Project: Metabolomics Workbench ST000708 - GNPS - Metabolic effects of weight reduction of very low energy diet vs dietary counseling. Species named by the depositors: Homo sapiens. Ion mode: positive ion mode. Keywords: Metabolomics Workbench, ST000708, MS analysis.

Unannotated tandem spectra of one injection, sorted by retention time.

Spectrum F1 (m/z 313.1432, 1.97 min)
149.0215:100.0
91.0546:86.4
313.1463:53.2
205.0843:26.2
239.0748:14.3
149.0655:6.6

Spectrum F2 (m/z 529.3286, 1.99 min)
529.3285:100.0
492.3434:18.7
104.1066:10.1
327.2855:4.1
492.2703:4.1
445.2039:4.1
499.7943:4.0
527.6410:3.7
470.2708:3.6
433.2734:2.8
162.9505:2.3
433.1959:2.3
490.7766:2.1
446.2055:1.9
489.2328:1.6
86.0953:1.6
104.1233:1.5
181.0187:1.4

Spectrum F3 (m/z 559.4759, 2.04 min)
559.4704:100.0
524.4411:13.3
500.2793:8.9
506.4339:7.1
541.4507:6.4
541.4752:4.1
225.1929:3.7
542.3956:3.2
542.4438:3.0
447.3445:2.9
499.2613:2.7
104.1096:2.7
540.3195:2.3
317.2033:2.2
449.3574:2.1
463.3833:2.1
327.2936:2.0
403.3680:1.6

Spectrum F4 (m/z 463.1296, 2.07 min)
281.0504:100.0
223.0623:65.3
207.0323:43.6
446.1162:38.4
371.1006:35.4
297.0824:34.9
463.1352:33.7
355.0714:28.5
342.0169:22.3
430.0887:18.7
266.9984:18.2
341.0172:18.1
445.1144:14.4
265.0198:10.6
149.0443:8.5
403.1649:7.3
429.0897:6.8
445.3685:5.3

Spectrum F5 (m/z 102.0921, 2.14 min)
60.0475:100.0
102.0925:53.5
60.0832:6.5

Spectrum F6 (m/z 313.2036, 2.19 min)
295.1952:100.0
149.0228:89.8
91.0548:54.6
205.0834:21.2
239.0701:4.5
259.9344:3.7

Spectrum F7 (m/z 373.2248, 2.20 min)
295.1946:100.0
264.2425:49.1
355.2184:21.8
246.2261:18.8
356.1138:18.6
263.2363:16.9
338.2675:14.3
271.9407:10.3
176.1677:8.3
338.2865:7.6
284.2883:7.0
264.2773:6.8
245.2218:6.5
356.2911:5.9
355.2767:5.9
266.9929:5.1
338.2943:3.8
332.1979:3.8

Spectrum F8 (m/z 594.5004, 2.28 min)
559.4704:100.0
577.4810:55.3
576.4752:19.8
541.4635:15.5
558.4548:8.9
391.3613:6.3
523.4495:5.5
279.2301:4.9
436.2429:4.1
463.3768:3.9
449.3632:3.5

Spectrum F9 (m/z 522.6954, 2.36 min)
459.2150:100.0
184.0763:58.8
504.3439:15.1
491.7961:9.9
71.0756:9.4
505.4286:5.0
124.9959:5.0

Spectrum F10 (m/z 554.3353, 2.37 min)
554.3322:100.0
494.1852:34.8
377.0858:26.4
203.0063:22.3
537.1859:22.1
104.1070:16.0
546.3435:9.5
537.2333:9.5
494.1450:9.1
494.2084:9.1
487.2724:9.0
487.2928:6.0
494.1656:5.8
451.2504:5.8

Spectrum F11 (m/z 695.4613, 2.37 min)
554.3373:100.0
695.4642:28.5
554.8340:25.1
104.1066:9.2
506.2976:6.6
580.5360:6.1
546.3536:6.1
552.5613:5.8
605.1829:5.7
503.2557:4.7
262.0765:4.7
203.0036:4.3
605.2024:4.1
384.1816:3.6
447.2316:3.5
660.4331:3.4
661.2101:3.2
487.2883:3.0

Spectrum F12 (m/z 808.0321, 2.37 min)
546.3520:100.0
808.0380:25.4
487.2764:18.0
547.3558:8.8

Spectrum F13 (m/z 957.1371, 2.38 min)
957.1479:100.0
546.3566:74.9
816.0182:14.3
901.4836:12.4
547.3568:11.4
816.5242:10.3
104.1069:9.5
937.5154:6.9
487.2789:6.6
844.5830:5.5
844.5420:4.4
487.2662:3.2
902.4478:2.3

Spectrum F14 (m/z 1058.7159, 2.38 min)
1058.7207:100.0
1047.7333:14.8
524.3685:4.1
546.3676:2.1
1048.7308:1.9
487.2803:0.9
1055.3521:0.7
797.0436:0.6
104.1070:0.6
538.3910:0.6
506.3557:0.6
184.0754:0.5

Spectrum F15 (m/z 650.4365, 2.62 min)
650.4305:100.0
184.0728:20.3
370.1892:10.1
590.4733:4.7
352.1936:2.0
509.3344:1.6
334.1657:0.9
352.1768:0.7

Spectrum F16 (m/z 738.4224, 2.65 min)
738.4138:100.0
637.2982:22.9
102.1287:13.4
581.2406:8.9
102.0921:2.0
525.1820:1.2
659.2793:1.2
100.1127:0.8

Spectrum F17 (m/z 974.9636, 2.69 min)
637.3033:100.0
659.2840:75.5
974.9512:56.7
581.2395:18.1
654.3282:16.0
638.3088:14.4
660.2910:5.0
639.3072:3.3
966.4468:3.2
655.3449:3.1

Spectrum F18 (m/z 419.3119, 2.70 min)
419.3095:100.0
149.0219:41.4
298.9428:21.7
293.1759:18.8
317.2506:14.0
85.1063:10.9
149.0306:10.5
365.3308:9.0
192.9503:8.7
71.0894:7.9
275.1562:7.8
127.1436:7.1
293.2172:5.4
293.2039:4.0
57.0753:3.6
359.0800:3.0
89.1121:3.0
88.1109:1.5

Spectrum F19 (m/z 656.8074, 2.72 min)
639.3080:100.0
640.3093:95.4
637.2972:84.0
583.2500:38.9
581.2476:30.9
656.8070:30.9
584.2506:30.7
582.2410:13.7
654.3321:12.3
526.1936:8.2
525.1740:7.7
638.3126:6.0
638.2597:5.2
638.2870:4.4
527.1979:4.4
395.0952:4.0

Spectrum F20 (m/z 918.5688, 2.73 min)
637.3043:100.0
918.5723:78.8
581.2410:22.8
525.1791:3.5

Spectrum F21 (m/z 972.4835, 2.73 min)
637.3089:100.0
912.3613:19.4
654.3409:17.2
654.3057:12.7
659.2971:12.4
637.3500:12.1
581.2511:11.6
896.8771:11.5
691.3137:7.6
581.2300:6.2
642.3234:4.9

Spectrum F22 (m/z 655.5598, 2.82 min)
638.3065:100.0
655.5602:46.0
582.2425:33.6
526.1862:6.6
581.2389:5.1
59.0630:4.5
444.3472:3.2

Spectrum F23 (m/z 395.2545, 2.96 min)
395.2569:100.0
335.2256:18.6
377.3426:8.7
321.2145:8.3
353.9426:7.6
127.0848:4.5
274.9251:3.7
378.2613:3.5
274.9469:3.0
321.2340:2.7
378.3120:2.6
335.1864:2.5
310.1640:2.4
117.1126:1.9
107.0876:1.9
312.1895:1.6
282.2398:1.5
241.1734:1.4

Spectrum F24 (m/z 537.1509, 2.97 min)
355.0692:100.0
371.0971:86.3
281.0519:57.4
504.1053:49.3
282.0466:46.3
477.2518:39.8
520.1411:22.7
184.0797:22.5
104.1083:22.4
477.1726:21.7
267.0015:16.6
327.9711:15.8
415.0306:15.2
496.2363:13.9
519.4062:11.3
223.0597:9.3
477.3175:8.2
416.9210:7.6

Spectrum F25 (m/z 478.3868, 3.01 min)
478.3938:100.0
88.1130:73.0
418.2503:4.4
450.2490:3.7
461.4244:2.8
371.1219:2.8
177.1290:2.3

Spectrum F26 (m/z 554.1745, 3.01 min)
371.1015:100.0
355.0699:73.7
554.1761:27.6
223.0632:25.4
281.0506:21.9
266.9988:20.6
207.0317:10.5
537.1453:8.5
297.0816:5.3
519.1353:5.0
341.0181:3.4

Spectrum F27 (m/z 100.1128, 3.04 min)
55.0577:100.0
100.1140:92.9
83.0877:89.0
58.0707:14.8
58.0324:5.5
53.0397:4.4
59.0653:3.1

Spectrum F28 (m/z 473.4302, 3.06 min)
473.4297:100.0
88.1132:79.5
88.0807:7.3
438.4391:6.8
420.3860:6.3
456.3978:4.6
437.3714:4.5
413.2609:4.0
318.3554:3.9
301.1379:3.8
420.4197:3.3
309.2067:2.9

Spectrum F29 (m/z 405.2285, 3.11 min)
405.2291:100.0
323.2268:44.4
364.2567:7.3
387.3706:6.4
345.2220:3.1
322.2326:2.1
279.2352:2.0
265.2196:1.9
81.0716:1.7
345.2960:1.6
321.2770:1.5
327.2799:1.4

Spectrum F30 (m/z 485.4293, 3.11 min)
324.2301:100.0
323.2257:40.2
384.2508:21.8
425.3108:11.5
383.2461:7.5
384.2794:6.6
485.4365:5.0
425.2715:4.5
342.2474:4.4
307.2604:4.0
425.2515:4.0
100.1132:3.2
425.3511:3.1
